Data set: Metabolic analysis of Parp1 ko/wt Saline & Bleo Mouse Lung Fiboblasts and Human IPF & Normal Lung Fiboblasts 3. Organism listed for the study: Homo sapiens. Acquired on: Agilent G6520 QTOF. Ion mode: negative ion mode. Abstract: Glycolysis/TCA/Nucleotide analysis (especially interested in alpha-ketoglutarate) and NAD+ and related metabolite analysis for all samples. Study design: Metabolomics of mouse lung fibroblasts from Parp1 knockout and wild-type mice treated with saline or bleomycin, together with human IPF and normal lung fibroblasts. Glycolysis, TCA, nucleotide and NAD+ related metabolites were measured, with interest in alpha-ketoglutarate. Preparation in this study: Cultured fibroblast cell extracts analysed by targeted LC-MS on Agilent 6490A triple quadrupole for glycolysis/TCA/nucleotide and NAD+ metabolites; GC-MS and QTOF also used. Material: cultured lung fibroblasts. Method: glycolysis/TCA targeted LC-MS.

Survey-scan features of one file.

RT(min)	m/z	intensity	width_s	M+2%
0.10	174.989	9.3e2	6	-
0.12	136.935	4.8e2	5	-
0.15	593.971	4.9e2	6	-
0.17	138.018	5.7e2	24	-
0.20	142.020	5.7e2	11	-
0.22	130.085	6.0e2	16	-
0.22	503.966	4.6e2	4	-
0.24	325.019	6.0e2	15	-
0.25	984.989	6.2e2	13	-
0.25	593.974	5.9e2	13	-
0.25	242.173	5.3e2	27	-
0.25	380.992	4.6e2	13	-
0.27	235.182	7.3e2	6	-
0.29	235.178	8.4e2	21	-
0.29	305.021	7.9e2	4	-
0.30	603.957	9.6e2	23	-
0.30	312.903	7.8e2	15	-
0.30	423.086	4.7e2	7	-
0.32	171.101	7.7e2	7	-
0.34	303.233	7.6e2	9	-
0.35	174.991	7.5e2	7	-
0.35	709.933	5.7e2	10	-
0.35	257.921	4.5e2	13	-
0.37	271.154	4.7e2	10	-
0.39	1005.013	4.9e2	17	-
0.40	249.975	4.5e2	31	-
0.42	435.078	1.2e3	6	-
0.42	176.987	1.0e3	24	-
0.42	269.245	6.8e2	18	-
0.42	1006.971	5.3e2	8	-
0.44	345.082	4.9e2	10	-
0.45	312.910	9.9e2	31	-
0.45	299.002	7.8e2	28	-
0.45	387.005	4.6e2	8	-
0.47	223.024	6.6e2	10	-
0.47	199.170	6.4e2	16	-
0.49	999.012	6.7e2	8	-
0.49	279.231	4.8e2	14	-
0.50	271.084	6.4e2	31	-
0.52	417.073	7.6e2	64	-
0.52	293.177	7.2e2	18	-
0.52	262.062	6.0e2	23	-
0.52	288.907	5.3e2	40	-
0.53	177.037	6.7e2	31	-
0.53	608.101	6.1e2	20	-
0.55	223.019	6.8e2	18	-
0.55	177.040	6.7e2	18	-
0.55	151.052	6.4e2	11	-
0.55	340.997	4.8e2	10	-
0.57	174.991	7.5e2	7	-
0.57	305.014	5.8e2	9	-
0.57	314.902	4.9e2	22	-
0.58	316.061	4.9e2	29	-
0.60	174.952	6.3e2	13	-
0.60	286.102	5.8e2	30	-
0.63	194.905	8.6e2	37	-
0.63	276.933	5.8e2	11	-
0.63	305.249	5.0e2	28	-
0.65	305.019	8.2e2	9	-
0.65	136.935	7.5e2	43	-
0.65	257.925	6.2e2	16	-
0.65	380.992	5.0e2	16	-
0.67	999.015	6.6e2	56	-
0.67	173.958	5.0e2	19	-
0.72	330.921	9.3e2	10	-
0.72	357.927	6.8e2	17	-
0.72	1005.005	5.9e2	15	-
0.72	258.979	5.2e2	5	-
0.72	481.960	4.8e2	9	-
0.73	190.013	4.6e2	8	-
0.73	303.232	4.5e2	16	-
0.75	176.989	1.0e3	47	-
0.75	274.049	8.8e2	8	-
0.75	136.892	5.5e2	20	-
0.75	271.156	4.5e2	6	-
0.77	152.931	5.0e2	16	-
0.78	757.979	7.4e2	69	-
0.78	223.019	6.9e2	16	-
0.78	449.105	5.3e2	6	-
0.80	469.941	6.2e2	10	-
0.80	180.997	5.2e2	13	-
0.80	242.174	4.7e2	14	-
0.82	225.080	5.9e2	20	-
0.82	593.981	5.1e2	11	-
0.82	209.933	4.6e2	21	-
0.83	199.168	6.0e2	19	-
0.85	209.068	6.8e2	34	-
0.85	357.934	6.6e2	20	-
0.85	336.899	5.8e2	16	-
0.87	269.249	6.1e2	9	-
0.88	113.021	5.5e2	10	-
0.90	1007.994	8.0e2	18	-
0.90	345.088	6.6e2	46	-
0.90	279.231	5.6e2	14	-
0.90	985.000	4.9e2	8	-
0.92	176.986	1.0e3	13	-
0.92	897.018	6.8e2	55	-
0.92	994.033	6.1e2	60	-
0.92	340.989	5.5e2	7	-
0.92	171.101	5.5e2	9	-
0.92	142.020	4.9e2	10	-
0.93	1005.009	4.9e2	34	-
0.97	151.051	5.5e2	15	-
0.97	423.084	5.4e2	10	-
0.98	312.907	8.8e2	42	-
0.98	1006.976	5.0e2	77	-
1.00	388.816	5.2e2	22	-
1.02	223.023	5.6e2	6	-
1.03	194.907	8.2e2	39	-
1.05	174.990	6.1e2	12	-
1.05	94.924	4.9e2	9	-
1.05	1010.024	4.6e2	15	-
1.07	199.168	6.5e2	8	-
1.07	884.008	6.4e2	77	-
1.08	978.977	1.0e3	79	-
1.08	116.973	1.0e3	16	-
1.08	593.979	5.6e2	5	-
1.08	1036.054	5.0e2	9	-
1.08	867.002	4.8e2	21	-
1.10	449.098	6.4e2	22	-
1.10	293.181	6.3e2	6	-
1.10	311.166	6.1e2	11	-
1.11	286.103	6.5e2	44	-
1.13	481.966	5.8e2	16	-
1.13	199.172	5.7e2	7	-
1.15	269.248	7.3e2	6	-
1.16	253.217	1.0e3	65	-
1.16	181.005	5.8e2	12	-
1.16	305.247	5.2e2	13	-
1.16	989.023	4.9e2	8	-
1.18	330.918	1.1e3	61	-
1.18	250.036	5.8e2	27	-
1.18	293.176	5.3e2	13	-
1.18	138.018	4.9e2	10	-
1.20	129.091	8.6e2	17	-
1.20	312.906	8.1e2	12	-
1.20	984.980	5.3e2	19	-
1.21	298.998	8.1e2	9	-
1.21	234.004	5.7e2	34	-
1.23	130.088	7.9e2	15	-
1.23	449.097	7.2e2	39	-
1.23	303.231	4.9e2	24	-
1.23	365.029	4.6e2	43	-
1.25	1036.065	4.7e2	30	-
1.30	209.067	6.9e2	26	-
1.30	332.913	6.0e2	5	-
1.30	142.021	4.6e2	14	-
1.31	225.079	6.7e2	17	-
1.33	780.023	8.3e2	21	-
1.33	151.049	6.2e2	7	-
1.33	593.977	6.1e2	27	-
1.33	316.064	5.0e2	11	-
1.35	171.102	6.8e2	8	-
1.35	336.898	5.2e2	20	-
1.36	176.990	7.7e2	14	-
1.36	249.976	6.7e2	11	-
1.36	271.082	5.7e2	12	-
1.38	177.039	8.1e2	34	-
1.38	257.925	5.8e2	32	-
1.38	152.934	5.3e2	7	-
1.38	345.011	4.9e2	7	-
1.40	199.169	7.2e2	28	-
1.41	312.908	9.1e2	18	-
1.41	311.169	7.9e2	30	-
1.43	1007.990	7.9e2	12	-
1.43	174.992	7.0e2	10	-
1.43	481.957	5.6e2	20	-
1.45	357.928	6.3e2	31	-
1.45	329.091	5.3e2	13	-
1.45	305.245	4.9e2	21	-
1.48	194.906	8.0e2	27	-
1.48	181.005	7.1e2	8	-
1.48	994.020	4.5e2	7	-
1.50	715.972	9.7e2	31	-
1.50	757.984	5.4e2	13	-
1.50	984.995	4.8e2	15	-
1.51	897.016	6.7e2	31	-
1.51	187.096	4.8e2	15	-
1.53	257.923	5.7e2	12	-
1.55	171.135	1.0e3	10	-
1.55	152.936	4.5e2	7	-
1.56	262.061	7.6e2	9	-
1.56	352.856	5.2e2	15	-
1.58	314.909	6.2e2	6	-
1.58	305.250	4.8e2	15	-
1.60	235.181	9.8e2	16	-
1.60	357.931	7.3e2	18	-
1.60	303.233	5.5e2	14	-
1.60	719.147	4.7e2	7	-
1.61	263.051	1.1e3	7	-
1.61	994.025	6.3e2	13	-
1.61	293.177	6.1e2	19	-
1.61	332.913	6.0e2	8	-
1.63	828.988	5.9e2	44	-
1.65	1008.002	9.7e2	42	-
1.65	1046.005	8.7e2	41	-
1.65	395.273	6.7e2	6	-
1.65	271.085	5.9e2	11	-
1.65	481.962	4.9e2	9	-
1.65	1005.009	4.6e2	15	-
